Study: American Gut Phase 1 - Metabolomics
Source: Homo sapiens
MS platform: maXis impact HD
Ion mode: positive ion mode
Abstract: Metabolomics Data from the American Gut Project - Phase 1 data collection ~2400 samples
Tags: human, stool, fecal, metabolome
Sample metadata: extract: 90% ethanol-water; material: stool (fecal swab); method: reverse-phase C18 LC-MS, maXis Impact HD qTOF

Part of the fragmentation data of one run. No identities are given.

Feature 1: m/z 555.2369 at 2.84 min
437.2363  5%; 495.2418  15%; 496.2455  4%; 553.2469  100%; 555.2405  31%

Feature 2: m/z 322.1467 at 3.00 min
89.0602  5%; 146.0419  8%; 159.0487  6%; 160.0485  7%; 181.0633  6%; 203.0779  7%; 205.0925  5%; 233.0689  7%; 249.1201  6%; 322.1479  100%

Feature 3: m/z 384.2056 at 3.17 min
89.0590  6%; 133.0856  4%; 144.0773  3%; 166.0920  3%; 177.1123  3%; 188.1037  3%; 373.2148  2%; 381.6993  3%; 382.2020  4%; 384.2053  100%

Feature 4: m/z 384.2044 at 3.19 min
89.0593  10%; 133.0867  4%; 144.0774  4%; 166.0904  4%; 177.1124  3%; 221.1394  2%; 373.7204  3%; 381.6962  3%; 382.1963  4%; 384.2048  100%

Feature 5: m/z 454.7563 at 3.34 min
87.0446  32%; 89.0590  100%; 102.0695  28%; 103.0379  45%; 133.0848  98%; 144.0801  27%; 177.1098  56%; 188.1025  51%; 437.2390  44%; 446.2404  53%

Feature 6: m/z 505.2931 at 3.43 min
89.0594  100%; 133.0850  83%; 144.0783  29%; 155.0988  17%; 166.0901  39%; 177.1116  53%; 188.1010  22%; 221.1382  32%; 232.1297  17%; 254.1439  15%

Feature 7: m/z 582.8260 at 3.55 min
89.0595  12%; 133.0852  20%; 177.1113  11%; 210.1177  9%; 232.1317  9%; 571.3323  18%; 571.8350  9%; 579.8450  23%; 580.3447  14%; 582.8261  100%

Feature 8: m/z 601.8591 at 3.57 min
89.0590  56%; 133.0863  46%; 144.0775  28%; 177.1134  26%; 221.1394  19%; 591.3708  18%; 593.3452  46%; 593.8467  20%; 599.3801  21%; 601.8602  100%

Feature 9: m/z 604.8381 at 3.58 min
89.0604  22%; 133.0858  24%; 166.0887  10%; 188.1051  8%; 593.3400  17%; 593.8441  11%; 594.3472  8%; 601.8563  36%; 602.3583  18%; 604.8392  100%

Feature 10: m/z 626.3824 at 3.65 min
89.0606  18%; 133.0860  26%; 177.1125  13%; 199.1271  7%; 221.1382  9%; 243.1531  5%; 541.0050  5%; 622.0302  6%; 623.0326  100%; 624.0363  27%

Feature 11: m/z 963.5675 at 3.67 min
315.2326  19%; 375.2528  17%; 411.2532  17%; 429.2646  23%; 447.2739  18%; 465.2859  15%; 481.2796  100%; 482.2817  24%; 483.2908  20%; 961.5529  15%

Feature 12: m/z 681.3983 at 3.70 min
89.0598  77%; 133.0867  100%; 166.0926  14%; 177.1146  29%; 210.1176  27%; 221.1415  29%; 254.1393  18%; 276.1603  20%; 298.1731  24%; 681.3940  31%

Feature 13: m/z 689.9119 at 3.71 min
89.0587  38%; 133.0875  87%; 166.0896  30%; 177.1122  100%; 221.1344  27%; 678.9268  45%; 681.4032  74%; 681.8969  32%; 687.4333  27%; 689.9119  90%

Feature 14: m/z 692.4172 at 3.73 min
87.0425  23%; 89.0610  100%; 133.0864  58%; 177.1121  63%; 178.1139  28%; 221.1368  53%; 265.1715  22%; 309.1901  22%; 689.9074  78%; 690.4146  22%

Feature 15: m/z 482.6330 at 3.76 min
89.0595  100%; 102.0686  23%; 133.0866  82%; 142.0924  22%; 146.0942  32%; 155.0981  21%; 177.1124  77%; 210.1170  35%; 221.1381  52%; 254.1392  44%

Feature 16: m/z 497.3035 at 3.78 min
89.0591  63%; 90.0633  14%; 102.0698  20%; 133.0869  35%; 166.0919  22%; 177.1125  25%; 210.1231  21%; 215.1273  100%; 216.1293  14%; 479.2814  19%

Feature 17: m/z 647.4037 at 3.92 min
89.0608  14%; 133.0870  12%; 215.1285  100%; 216.1298  16%; 259.1555  9%; 303.1747  7%; 611.3685  8%; 612.3796  8%; 629.3730  8%; 647.4003  25%

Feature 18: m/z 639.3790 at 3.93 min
182.0819  15%; 329.1491  15%; 343.1664  38%; 344.1760  50%; 345.1770  17%; 468.2510  100%; 469.2592  15%; 593.3332  87%; 594.3339  30%; 639.3784  96%

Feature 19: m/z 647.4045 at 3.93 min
89.0586  9%; 133.0868  22%; 177.1120  10%; 215.1275  100%; 259.1556  16%; 303.1843  9%; 347.2039  11%; 629.3863  17%; 644.0131  9%; 647.4003  15%

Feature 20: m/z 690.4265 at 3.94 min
89.0603  14%; 133.0847  13%; 197.1168  13%; 215.1274  64%; 241.1429  14%; 259.1551  47%; 303.1834  31%; 655.3970  18%; 673.4111  12%; 690.4229  100%

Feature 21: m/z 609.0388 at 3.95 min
89.0574  22%; 102.0689  17%; 124.0794  35%; 133.0844  48%; 155.1018  26%; 177.1131  53%; 243.1455  20%; 295.1497  21%; 319.1679  100%; 607.3594  16%

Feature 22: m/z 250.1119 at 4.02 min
134.0468  10%; 165.0240  8%; 167.0253  4%; 182.0500  86%; 183.0530  6%; 184.0802  2%; 194.0506  5%; 207.1086  2%; 223.2681  2%; 250.1135  100%

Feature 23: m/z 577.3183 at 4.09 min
89.0576  27%; 133.0852  17%; 165.0811  12%; 177.1120  31%; 199.0850  12%; 199.1263  18%; 210.1190  20%; 491.2684  13%; 573.3292  16%; 577.3176  100%

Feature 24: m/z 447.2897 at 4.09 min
128.0719  18%; 199.1293  6%; 215.1285  9%; 387.1389  8%; 427.2222  10%; 428.3167  26%; 430.3291  15%; 431.3550  7%; 445.2856  13%; 447.2962  100%

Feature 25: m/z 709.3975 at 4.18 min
161.0557  6%; 172.0441  7%; 177.1124  7%; 230.1466  8%; 231.1459  9%; 601.1849  6%; 653.8131  8%; 683.6198  6%; 701.3917  8%; 709.3940  100%

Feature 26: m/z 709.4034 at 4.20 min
169.0867  12%; 233.7907  17%; 326.1787  12%; 341.1595  12%; 355.0284  12%; 401.2123  12%; 445.6634  13%; 517.1212  12%; 586.3400  18%; 709.3995  100%

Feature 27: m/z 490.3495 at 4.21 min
135.1178  12%; 161.1314  21%; 273.2227  11%; 383.2980  13%; 412.3208  26%; 430.3345  27%; 431.3321  13%; 443.3201  19%; 487.2545  14%; 490.3504  100%

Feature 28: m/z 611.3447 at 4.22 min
150.0902  23%; 168.1032  83%; 221.1440  17%; 233.1705  14%; 275.1750  28%; 293.1871  100%; 294.1867  16%; 353.1684  9%; 410.9355  9%; 611.3484  70%

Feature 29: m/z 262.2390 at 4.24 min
105.0695  8%; 113.0029  10%; 123.1128  9%; 183.1403  9%; 187.1087  8%; 214.2158  25%; 223.1209  9%; 230.1456  9%; 240.9078  9%; 262.2393  100%

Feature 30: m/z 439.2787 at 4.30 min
125.0520  4%; 203.0867  4%; 228.0210  3%; 275.1910  4%; 319.1537  6%; 379.1693  13%; 437.1403  4%; 437.1837  6%; 437.2406  4%; 439.2768  100%
